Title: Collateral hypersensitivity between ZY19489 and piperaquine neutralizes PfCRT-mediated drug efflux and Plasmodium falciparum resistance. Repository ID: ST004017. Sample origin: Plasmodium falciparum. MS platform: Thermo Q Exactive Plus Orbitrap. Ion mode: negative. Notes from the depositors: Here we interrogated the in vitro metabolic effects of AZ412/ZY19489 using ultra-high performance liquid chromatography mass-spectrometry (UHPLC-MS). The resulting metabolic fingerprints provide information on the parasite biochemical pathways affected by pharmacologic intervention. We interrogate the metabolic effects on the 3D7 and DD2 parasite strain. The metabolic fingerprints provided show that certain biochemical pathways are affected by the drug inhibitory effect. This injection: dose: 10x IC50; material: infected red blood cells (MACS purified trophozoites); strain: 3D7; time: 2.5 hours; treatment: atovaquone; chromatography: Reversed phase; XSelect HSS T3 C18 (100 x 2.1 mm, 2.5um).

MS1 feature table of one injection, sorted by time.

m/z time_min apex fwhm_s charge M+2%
485.325 18.38 2.0e5 6 1 -
566.313 18.38 1.1e5 5 - -
256.229 18.38 6.9e4 9 - -
543.367 18.38 6.1e4 8 - -
454.316 18.38 5.2e4 4 - -
452.268 18.39 3.3e5 5 1 -
470.325 18.39 2.2e5 8 1 -
529.350 18.39 1.1e5 8 1 -
374.178 18.39 9.0e4 9 - -
538.351 18.39 8.7e4 8 1 -
373.182 18.39 7.0e4 9 - -
415.211 18.39 5.8e4 8 - -
434.304 18.39 4.0e5 6 1 -
451.320 18.39 1.8e5 5 1 -
537.356 18.39 9.9e4 11 - -
416.190 18.39 5.8e4 12 1 -
495.346 18.40 2.2e5 8 1 -
510.393 18.40 1.2e5 6 1 -
399.361 18.40 9.8e4 6 1 -
415.194 18.40 7.3e4 11 - -
441.299 18.40 6.0e4 21 - -
512.372 18.41 8.0e4 10 1 -
274.167 18.42 4.8e5 8 1 -
489.297 18.42 1.3e5 4 1 -
538.388 18.42 9.7e4 8 1 -
364.161 18.42 7.4e4 5 - -
523.341 18.43 3.9e5 11 1 -
338.272 18.43 3.4e5 6 1 -
481.330 18.43 1.9e5 6 1 -
303.194 18.43 1.2e5 8 - -
364.197 18.43 1.1e5 5 - -
345.190 18.44 4.8e5 6 1 29
483.346 18.44 1.4e5 6 1 -
322.165 18.44 9.0e4 4 - -
294.134 18.44 8.3e4 17 - -
555.331 18.44 8.2e4 5 - -
430.205 18.44 6.8e4 5 - -
555.367 18.44 6.4e4 5 - -
360.202 18.44 5.2e4 7 - -
255.172 18.45 1.1e5 10 - -
344.194 18.45 5.5e4 5 - -
402.213 18.46 4.4e5 5 1 -
295.204 18.46 2.2e5 7 1 -
401.217 18.46 2.1e5 5 1 34
593.383 18.46 1.5e5 4 1 -
455.351 18.46 1.3e5 5 1 -
260.188 18.46 7.9e4 7 - -
336.150 18.46 7.0e4 5 - -
441.336 18.47 4.6e5 6 1 -
522.357 18.47 1.7e5 7 1 -
328.287 18.47 1.6e5 7 1 -
453.445 18.47 1.4e5 10 - -
358.279 18.47 1.1e5 5 - -
468.346 18.47 9.5e4 18 - -
331.180 18.47 8.2e4 7 - -
271.167 18.47 7.5e4 6 - -
356.282 18.47 6.4e4 6 - -
278.154 18.47 5.8e4 5 - -
390.286 18.48 2.9e5 7 - -
525.410 18.48 1.5e5 5 1 -
389.289 18.48 1.5e5 7 1 -
369.277 18.48 1.2e5 7 1 -
252.198 18.48 1.1e5 7 - -
313.121 18.48 8.8e4 5 - -
348.183 18.48 5.3e4 8 - -
481.311 18.49 2.7e5 5 1 -
495.419 18.49 1.0e5 5 1 -
497.362 18.49 9.5e4 24 - -
411.180 18.49 7.6e4 8 - -
314.179 18.49 5.3e4 5 - -
468.310 18.50 3.4e5 5 1 -
367.298 18.50 2.0e5 7 1 -
301.259 18.50 1.8e5 9 - -
301.214 18.50 1.7e5 19 1 -
286.240 18.50 1.5e5 10 1 -
406.281 18.50 1.1e5 8 - -
506.362 18.50 7.6e4 6 - -
480.315 18.50 6.8e4 5 - -
271.248 18.50 6.7e4 29 - -
327.267 18.50 6.3e4 5 - -
293.141 18.50 5.3e4 7 - -
318.155 18.50 5.2e4 7 - -
260.151 18.51 1.9e5 13 - -
286.203 18.51 1.8e5 7 1 -
304.178 18.51 1.2e5 10 - -
385.183 18.51 1.2e5 7 - -
344.168 18.51 1.2e5 7 - -
452.315 18.51 1.1e5 5 - -
285.183 18.51 1.1e5 13 - -
340.287 18.51 1.1e5 6 - -
313.179 18.51 8.8e4 5 - -
343.172 18.51 8.5e4 7 - -
277.134 18.51 8.1e4 4 - -
267.172 18.51 7.9e4 16 - -
287.162 18.51 6.8e4 5 - -
314.162 18.51 6.6e4 10 - -
412.176 18.51 5.9e4 9 - -
400.309 18.51 5.7e4 7 - -
536.373 18.52 2.2e5 6 1 -
251.177 18.52 1.5e5 6 - -
293.188 18.52 1.3e5 6 1 -
269.089 18.52 5.3e4 16 - -
937.245 18.52 5.3e4 7 1 -
354.267 18.53 1.8e5 6 1 -
386.180 18.53 1.2e5 7 - -
262.182 18.53 1.2e5 7 1 -
345.196 18.53 1.2e5 5 - -
535.319 18.53 6.5e4 5 - -
388.198 18.53 5.5e4 7 - -
282.949 18.54 2.2e5 5 - -
421.309 18.54 9.5e4 5 - -
350.181 18.54 6.5e4 5 - -
520.378 18.54 5.8e4 5 - -
429.335 18.56 5.7e4 10 - -
509.325 18.57 1.8e5 5 1 -
267.209 18.57 8.9e4 7 - -
636.498 18.58 6.1e4 7 1 -
296.224 18.58 6.1e4 7 - -
475.281 18.59 4.2e5 5 1 -
298.168 18.59 2.5e5 5 1 -
352.178 18.59 1.3e5 7 1 -
332.176 18.59 1.0e5 17 - -
438.288 18.59 1.0e5 4 - -
417.224 18.59 6.3e4 7 - -
333.155 18.60 3.1e5 5 1 -
454.284 18.60 2.7e5 4 1 -
332.159 18.60 1.5e5 5 - -
296.152 18.60 9.6e4 10 - -
439.356 18.60 6.9e4 9 - -
261.198 18.60 5.3e4 7 - -
334.174 18.60 2.8e5 6 1 19
523.341 18.60 2.5e5 11 1 -
334.186 18.60 2.0e5 12 1 -
456.299 18.60 1.8e5 5 1 -
595.399 18.60 1.3e5 5 1 -
610.410 18.60 7.8e4 4 - -
528.356 18.61 4.1e5 4 1 -
266.141 18.61 3.6e5 5 1 -
470.325 18.61 2.2e5 5 1 20
491.351 18.61 1.9e5 5 1 -
333.190 18.61 1.1e5 10 - -
526.341 18.61 9.1e4 5 - -
541.388 18.61 7.0e4 6 - -
334.180 18.62 4.1e5 6 1 28
361.200 18.62 1.9e5 6 - -
542.383 18.62 1.5e5 5 1 -
349.197 18.62 1.4e5 6 - -
527.372 18.62 1.4e5 5 1 -
256.193 18.62 1.1e5 15 - -
431.224 18.62 7.4e4 7 - -
547.338 18.62 7.3e4 4 - -
325.219 18.62 6.4e4 5 - -
403.232 18.63 5.0e5 7 1 34
270.208 18.63 2.8e5 9 1 -
326.216 18.63 2.4e5 6 1 -
534.309 18.63 1.7e5 5 1 -
351.267 18.63 1.6e5 10 1 -
606.367 18.63 1.6e5 4 1 -
368.318 18.63 1.3e5 7 1 -
406.244 18.63 1.3e5 7 - -
432.221 18.63 9.6e4 7 - -
430.156 18.63 7.6e4 6 - -
567.404 18.63 7.0e4 5 - -
405.247 18.63 5.5e4 7 - -
476.228 18.63 5.5e4 6 - -
346.201 18.63 5.4e4 6 - -
374.218 18.64 1.6e5 8 1 -
343.133 18.64 1.0e5 5 - -
402.236 18.64 5.4e4 7 - -
428.315 18.65 3.2e5 13 1 -
425.340 18.65 2.6e5 7 1 -
369.226 18.65 1.2e5 7 - -
373.221 18.65 7.9e4 8 - -
298.213 18.66 7.8e4 5 - -
294.245 18.67 9.3e4 7 - -
415.356 18.67 9.0e4 11 - -
470.398 18.67 6.4e4 10 - -
250.182 18.68 1.5e5 10 1 -
457.403 18.68 9.8e4 14 1 -
354.194 18.69 8.8e4 32 - -
495.310 18.69 5.8e4 11 - -
374.182 18.69 5.4e4 5 - -
332.166 18.70 7.3e4 13 - -
364.197 18.70 6.6e4 5 - -
342.194 18.71 2.0e5 9 1 -
285.183 18.71 1.2e5 7 - -
313.251 18.71 7.6e4 11 - -
337.288 18.72 2.0e5 6 1 -
469.367 18.72 1.9e5 16 1 -
510.393 18.72 7.8e4 7 1 -
409.345 18.72 7.3e4 9 - -
319.217 18.72 7.1e4 7 - -
362.182 18.72 6.1e4 8 - -
395.223 18.73 7.5e4 6 - -
509.362 18.74 2.8e5 6 1 -
328.178 18.74 1.2e5 31 - -
318.185 18.74 1.1e5 8 1 31
396.219 18.74 1.1e5 5 - -
347.212 18.74 5.4e4 8 - -
347.206 18.75 1.2e5 7 - -
252.198 18.76 2.8e5 6 1 -
348.202 18.76 2.3e5 7 1 -
362.199 18.76 1.2e5 7 1 -
255.180 18.76 1.0e5 16 - -
267.181 18.76 8.8e4 8 - -
479.351 18.76 6.4e4 6 - -
401.340 18.77 4.5e5 9 1 -
267.209 18.77 1.3e5 6 - -
284.152 18.78 2.8e5 5 1 -
267.161 18.78 5.2e4 13 - -
294.209 18.79 2.0e5 6 1 57
299.199 18.79 1.7e5 9 - -
250.146 18.79 1.2e5 24 - -
333.202 18.79 8.5e4 19 - -
369.314 18.79 6.7e4 8 - -
355.298 18.79 6.5e4 28 - -
269.141 18.79 6.2e4 7 - -
428.351 18.79 5.7e4 7 - -
362.220 18.80 5.2e4 12 - -
264.162 18.82 1.7e5 9 1 -
330.194 18.82 9.9e4 39 - -
305.188 18.82 7.1e4 11 - -
327.267 18.82 8.8e4 8 - -
331.180 18.82 7.4e4 5 - -
291.173 18.83 1.8e5 5 - -
390.286 18.83 1.5e5 22 - -
411.241 18.83 1.4e5 5 - -
522.357 18.83 1.2e5 5 1 -
353.050 18.83 1.0e5 5 - -
389.289 18.83 6.7e4 14 - -
336.183 18.83 6.5e4 13 - -
358.206 18.84 1.1e5 9 - -
354.303 18.84 9.1e4 11 - -
448.328 18.84 8.0e4 4 - -
378.192 18.84 6.9e4 9 - -
392.177 18.84 5.9e4 8 - -
292.178 18.85 5.0e5 6 1 -
473.325 18.85 3.5e5 5 1 -
252.161 18.85 3.3e5 9 1 -
282.149 18.85 2.1e5 5 - -
434.312 18.85 7.9e4 11 - -
331.225 18.85 7.8e4 24 - -
531.440 18.85 6.8e4 5 - -
340.178 18.85 6.0e4 7 - -
284.146 18.85 5.8e4 5 - -
334.225 18.85 5.8e4 5 - -
325.178 18.85 5.7e4 8 - -
536.372 18.86 1.7e5 5 1 -
360.183 18.86 1.4e5 7 - -
359.187 18.86 9.5e4 5 - -
489.297 18.86 6.3e4 5 - -
294.220 18.86 5.3e4 4 - -
543.367 18.87 1.4e5 7 1 -
353.319 18.87 1.2e5 7 - -
336.150 18.87 9.3e4 5 - -
470.325 18.87 8.6e4 5 - -
937.245 18.87 7.3e4 7 1 -
373.142 18.87 6.2e4 4 - -
594.451 18.87 5.5e4 4 - -
329.283 18.87 5.5e4 7 - -
268.229 18.87 5.4e4 7 - -
467.315 18.88 4.0e5 5 1 -
322.165 18.88 3.3e5 5 1 -
329.192 18.88 2.1e5 6 - -
521.361 18.88 1.6e5 6 1 -
539.372 18.88 1.5e5 6 1 -
344.194 18.88 1.4e5 5 - -
484.341 18.88 1.3e5 5 - -
310.168 18.88 1.3e5 20 - -
438.108 18.88 1.2e5 5 - -
503.312 18.88 9.8e4 4 - -
553.388 18.88 9.7e4 5 - -
374.178 18.88 9.6e4 5 - -
525.393 18.88 8.2e4 6 - -
538.388 18.88 7.2e4 7 - -
373.182 18.88 6.9e4 5 - -
550.388 18.88 6.6e4 5 - -
464.315 18.88 6.3e4 4 - -
493.367 18.88 5.6e4 5 - -
417.189 18.88 5.4e4 5 - -
537.356 18.89 3.0e5 6 1 -
357.277 18.89 1.7e5 6 1 -
469.330 18.89 1.6e5 6 1 -
523.377 18.89 1.6e5 5 1 -
483.346 18.89 8.8e4 6 - -
551.372 18.89 7.7e4 7 - -
341.987 18.89 7.6e4 4 - -
301.186 18.89 6.7e4 22 - -
329.171 18.89 6.7e4 5 - -
386.219 18.89 6.6e4 15 - -
494.314 18.89 6.2e4 3 - -
541.388 18.89 5.3e4 6 - -
580.472 18.90 4.4e5 5 1 -
266.213 18.90 4.3e5 6 1 -
519.346 18.90 1.5e5 4 1 -
451.320 18.90 7.3e4 8 - -
557.383 18.90 5.8e4 4 - -
325.215 18.91 2.8e5 19 - -
341.210 18.91 2.8e5 7 1 -
350.235 18.91 2.3e5 6 1 -
360.294 18.91 1.6e5 12 1 -
430.205 18.91 1.0e5 6 - -
498.357 18.91 9.3e4 4 - -
359.171 18.91 9.0e4 5 - -
540.404 18.91 8.9e4 8 - -
360.202 18.91 8.3e4 8 - -
593.383 18.91 7.3e4 5 - -
416.229 18.91 7.2e4 9 - -
401.216 18.92 4.7e5 6 1 32
385.309 18.92 3.7e5 9 1 -
388.272 18.92 2.4e5 5 1 -
289.167 18.92 1.4e5 21 - -
280.157 18.92 1.0e5 26 - -
429.209 18.92 8.2e4 7 - -
636.498 18.92 7.2e4 5 - -
271.156 18.92 7.0e4 17 - -
400.220 18.92 6.7e4 5 - -
382.262 18.92 6.5e4 9 - -
404.301 18.92 6.4e4 15 - -
554.383 18.92 5.3e4 8 - -
314.154 18.92 5.3e4 4 - -
257.188 18.93 3.5e5 6 1 -
566.456 18.93 1.7e5 6 1 -
420.277 18.93 1.7e5 4 1 -
354.266 18.93 8.9e4 6 - -
505.330 18.93 6.3e4 6 - -
384.314 18.93 5.4e4 9 - -
482.362 18.93 5.3e4 5 - -
312.183 18.94 4.8e5 33 - -
375.280 18.94 2.9e5 7 1 32
277.193 18.94 1.0e5 12 - -
935.229 18.94 1.0e5 6 1 -
293.165 18.94 9.4e4 6 - -
422.293 18.94 7.6e4 6 - -
305.174 18.94 7.5e4 4 - -
427.356 18.94 7.1e4 14 - -
352.251 18.94 6.7e4 7 - -
411.324 18.94 6.3e4 12 - -
318.230 18.94 6.0e4 14 - -
596.430 18.94 5.5e4 9 - -
301.214 18.95 4.4e5 7 1 -
370.225 18.95 4.2e5 6 1 -
370.261 18.95 3.4e5 6 1 -
318.906 18.95 2.9e5 5 - -
395.293 18.95 2.5e5 8 1 -
316.909 18.95 2.2e5 5 - -
383.293 18.95 1.5e5 5 - -
320.903 18.95 1.5e5 5 - -
390.249 18.95 1.2e5 9 - -
441.335 18.95 1.2e5 6 - -
477.178 18.95 1.2e5 5 1 -
452.304 18.95 9.1e4 4 - -
346.242 18.95 6.7e4 8 - -
426.324 18.95 6.7e4 9 - -
467.111 18.95 5.7e4 6 - -
533.434 18.96 6.0e4 4 - -
389.253 18.96 5.6e4 9 - -
429.299 18.97 1.9e5 7 1 -
372.277 18.97 7.2e4 9 - -
387.252 18.97 6.7e4 40 - -
535.450 18.97 6.3e4 4 - -
424.309 18.98 1.6e5 7 1 -
303.194 18.98 1.4e5 15 - -
344.209 18.98 1.0e5 67 - -
382.309 18.98 5.3e4 5 - -
453.372 18.99 4.2e5 8 1 -
437.340 18.99 6.2e4 15 - -
393.350 19.00 2.1e5 8 1 -
255.172 19.00 1.4e5 8 - -
305.050 19.00 9.3e4 32 - -
388.247 19.00 7.3e4 10 - -
307.043 19.00 7.0e4 32 - -
299.151 19.00 5.4e4 6 - -
387.324 19.01 1.1e5 7 - -
426.344 19.01 6.0e4 11 - -
318.185 19.02 2.0e5 8 1 32
281.188 19.02 1.6e5 25 - -
510.365 19.02 5.8e4 7 - -
388.234 19.03 4.3e5 7 1 -
293.188 19.03 2.1e5 7 1 -
469.366 19.03 1.6e5 7 1 -
484.377 19.03 1.2e5 7 1 -
565.424 19.03 8.7e4 5 - -
315.183 19.03 6.9e4 7 - -
310.276 19.03 6.5e4 12 - -
357.241 19.04 4.9e5 12 1 -
387.237 19.04 2.0e5 7 1 36
254.213 19.04 7.4e4 7 - -
409.345 19.04 7.1e4 7 - -
269.141 19.04 6.4e4 9 - -
283.156 19.04 6.4e4 6 - -
347.212 19.04 5.6e4 6 - -
283.176 19.05 1.2e5 14 - -
413.340 19.05 1.0e5 8 - -
340.287 19.05 9.3e4 9 - -
388.197 19.05 6.8e4 7 - -
386.329 19.06 1.1e5 6 - -
262.146 19.06 9.9e4 6 - -
309.183 19.06 8.7e4 7 - -
414.299 19.06 6.4e4 15 - -
